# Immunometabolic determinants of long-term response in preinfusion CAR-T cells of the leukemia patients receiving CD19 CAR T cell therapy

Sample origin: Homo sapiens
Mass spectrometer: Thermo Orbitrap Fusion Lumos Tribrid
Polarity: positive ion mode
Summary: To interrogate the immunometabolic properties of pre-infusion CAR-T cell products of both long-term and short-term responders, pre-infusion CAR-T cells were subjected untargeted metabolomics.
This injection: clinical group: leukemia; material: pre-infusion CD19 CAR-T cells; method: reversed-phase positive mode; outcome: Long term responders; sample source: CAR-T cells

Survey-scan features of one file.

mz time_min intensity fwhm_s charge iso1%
210.089 1.50 2.7e5 3 - -
213.030 1.50 2.7e5 3 - -
147.113 1.50 2.5e5 68 - -
429.306 1.50 2.0e5 2 - -
127.133 1.51 1.0e6 4 - -
178.283 1.51 5.9e5 5 - -
417.155 1.51 3.3e5 3 - -
473.440 1.51 2.4e5 30 - -
226.061 1.51 2.3e5 5 - -
149.096 1.51 1.6e5 37 - -
371.137 1.52 2.0e5 28 - -
392.034 1.54 1.0e6 2 - -
739.097 1.54 5.7e5 2 - -
169.035 1.54 4.1e5 108 - -
162.076 1.54 4.0e5 4 - -
446.988 1.54 3.9e5 2 - -
160.133 1.54 2.5e5 3 - -
146.118 1.54 2.4e5 9 - -
1042.195 1.55 1.5e6 2 1 44
360.049 1.55 3.7e5 2 - -
401.989 1.55 2.9e5 4 - -
239.525 1.55 2.7e5 2 - -
146.092 1.55 2.4e5 2 - -
404.028 1.55 2.3e5 3 - -
358.104 1.55 2.2e5 3 - -
201.070 1.55 2.0e5 8 - -
437.966 1.55 1.9e5 5 - -
255.232 1.55 1.9e5 179 - -
176.985 1.56 1.3e6 3 - -
161.012 1.56 1.3e6 3 - -
273.081 1.56 6.5e5 2 - -
332.562 1.56 5.7e5 2 2 60
145.035 1.56 5.6e5 5 - -
178.286 1.56 5.3e5 7 - -
1058.190 1.56 4.9e5 2 - -
664.116 1.56 4.8e5 3 1 64
145.068 1.56 4.3e5 4 - -
193.029 1.56 4.1e5 5 - -
161.997 1.56 4.0e5 2 - -
252.029 1.56 4.0e5 2 - -
157.035 1.56 3.4e5 2 - -
477.034 1.56 3.3e5 2 - -
119.035 1.56 2.9e5 5 - -
175.977 1.56 2.9e5 3 - -
243.034 1.56 2.8e5 3 - -
162.974 1.56 2.5e5 2 - -
202.089 1.56 2.4e5 8 - -
164.057 1.56 2.3e5 98 - -
223.550 1.56 2.2e5 3 - -
179.023 1.56 2.1e5 4 - -
163.045 1.56 2.1e5 3 - -
542.068 1.56 2.0e5 5 - -
184.073 1.56 1.7e5 4 - -
121.040 1.56 1.7e5 6 - -
696.117 1.57 1.1e6 3 - -
174.149 1.57 8.9e5 2 - -
727.123 1.57 4.2e5 2 - -
655.154 1.57 3.7e5 2 - -
127.050 1.57 3.7e5 190 - -
206.024 1.57 3.2e5 3 - -
733.110 1.57 3.1e5 3 - -
167.029 1.57 2.9e5 4 - -
262.175 1.57 2.7e5 3 - -
153.041 1.57 2.3e5 5 - -
178.946 1.57 2.2e5 3 - -
165.034 1.57 2.0e5 3 - -
146.027 1.57 1.8e5 5 - -
179.049 1.58 5.1e5 3 - -
233.059 1.58 3.2e5 3 - -
307.083 1.58 2.6e5 3 - -
291.064 1.58 2.3e5 3 - -
147.023 1.58 2.1e5 5 - -
138.066 1.58 1.6e5 20 - -
150.058 1.59 1.5e6 3 - -
386.047 1.59 8.6e5 6 - -
295.066 1.59 4.4e5 3 - -
133.032 1.59 4.4e5 3 - -
371.036 1.59 3.2e5 7 - -
130.086 1.59 2.4e5 11 - -
138.043 1.59 2.0e5 4 - -
140.070 1.59 1.8e5 7 - -
718.098 1.59 1.8e5 3 - -
352.055 1.59 1.6e5 4 - -
175.002 1.60 2.2e5 4 - -
331.002 1.60 2.2e5 208 - -
128.951 1.61 4.1e5 19 - -
113.964 1.62 9.9e5 6 - -
193.930 1.63 2.0e5 9 - -
137.132 1.64 1.0e6 5 - -
139.982 1.64 9.7e5 21 - -
130.966 1.64 2.8e5 16 - -
116.053 1.64 1.9e5 15 - -
130.050 1.65 7.1e5 2 - -
128.019 1.66 3.0e5 32 - -
120.024 1.66 2.7e5 28 - -
182.985 1.67 3.5e5 15 - -
113.034 1.68 7.7e5 5 - -
132.035 1.68 2.1e5 6 - -
115.087 1.69 5.5e5 31 - -
332.983 1.69 2.0e5 11 - -
113.107 1.70 6.6e5 20 - -
129.066 1.71 6.7e5 58 - -
437.075 1.71 2.6e5 7 - -
326.023 1.71 2.0e5 5 - -
241.023 1.72 1.0e6 8 1 9
417.070 1.72 8.9e5 5 1 17
415.094 1.72 7.2e5 5 1 16
281.012 1.72 3.0e5 7 - -
348.956 1.72 2.7e5 9 - -
205.981 1.72 2.3e5 7 - -
296.984 1.72 2.1e5 9 - -
469.012 1.72 1.7e5 5 - -
202.089 1.72 1.6e5 14 - -
141.015 1.73 1.4e6 6 1 17
131.031 1.73 1.2e6 4 - -
132.037 1.73 1.2e6 6 1 18
447.030 1.73 1.1e6 5 1 16
137.132 1.73 9.1e5 4 - -
140.009 1.73 5.4e5 7 1 17
292.005 1.73 4.8e5 7 - -
437.028 1.73 4.6e5 5 - -
247.008 1.73 3.8e5 7 - -
114.026 1.73 2.8e5 7 - -
267.023 1.73 2.8e5 7 - -
216.033 1.73 2.6e5 4 - -
213.080 1.73 2.6e5 5 - -
224.068 1.73 2.6e5 5 - -
415.080 1.73 2.1e5 4 - -
140.070 1.73 1.8e5 9 - -
223.992 1.73 1.7e5 7 - -
179.049 1.74 1.4e6 6 1 10
197.059 1.74 1.4e6 6 - -
160.032 1.74 7.4e5 6 - -
402.033 1.74 6.9e5 5 1 20
431.058 1.74 6.3e5 5 1 13
151.054 1.74 6.3e5 7 - -
218.035 1.74 5.7e5 6 - -
235.015 1.74 5.0e5 7 - -
130.024 1.74 4.4e5 7 - -
133.043 1.74 4.1e5 4 - -
113.020 1.74 3.8e5 7 - -
529.035 1.74 3.6e5 6 - -
303.958 1.74 2.5e5 10 - -
424.015 1.74 2.3e5 4 - -
627.110 1.74 2.2e5 6 - -
459.058 1.74 2.0e5 7 - -
129.018 1.75 2.6e5 8 - -
112.014 1.75 2.1e5 6 - -
150.048 1.75 2.1e5 8 - -
265.034 1.75 2.0e5 8 - -
459.010 1.75 1.8e5 7 - -
131.032 1.76 7.7e5 4 - -
428.037 1.76 4.8e5 48 - -
441.998 1.76 1.6e5 5 - -
139.003 1.76 1.6e5 8 - -
215.016 1.78 1.1e6 7 - -
137.046 1.78 1.0e6 5 - -
295.976 1.78 7.3e5 9 - -
210.061 1.79 4.1e5 6 - -
123.117 1.82 3.5e5 39 - -
135.945 1.83 6.7e5 4 - -
111.117 1.83 2.1e5 180 - -
113.107 1.85 7.2e5 5 - -
386.047 1.85 4.2e5 6 - -
124.039 1.86 6.8e5 19 - -
204.123 1.86 3.9e5 9 - -
113.034 1.87 8.6e5 10 - -
178.283 1.87 3.3e5 5 - -
116.966 1.88 5.9e5 19 - -
150.058 1.89 3.6e5 5 - -
126.136 1.90 1.3e6 3 - -
135.945 1.90 8.6e5 5 - -
125.036 1.91 5.7e5 26 - -
371.037 1.91 2.0e5 8 - -
120.056 1.91 1.7e5 184 - -
137.132 1.92 1.1e6 5 - -
349.054 1.92 7.7e5 7 1 17
113.034 1.92 7.6e5 2 - -
115.050 1.93 5.0e5 45 - -
201.087 1.93 2.0e5 24 - -
126.136 1.94 1.2e6 6 - -
130.050 1.94 7.1e5 19 - -
462.147 1.94 3.1e5 67 - -
140.071 1.94 1.7e5 14 - -
330.073 1.96 8.3e5 6 - -
113.107 1.96 7.3e5 25 - -
116.966 1.96 7.2e5 19 - -
118.943 1.97 7.9e5 18 - -
137.132 2.01 1.1e6 5 - -
224.068 2.01 3.5e5 4 - -
159.028 2.02 6.6e5 7 - -
202.088 2.03 1.8e5 10 - -
121.040 2.04 2.6e5 7 - -
126.136 2.05 1.0e6 6 - -
183.077 2.05 2.1e5 15 - -
268.978 2.06 9.1e5 180 - -
124.039 2.06 7.4e5 20 - -
389.112 2.06 6.2e5 5 - -
473.442 2.06 2.1e5 24 - -
133.043 2.06 1.7e5 5 - -
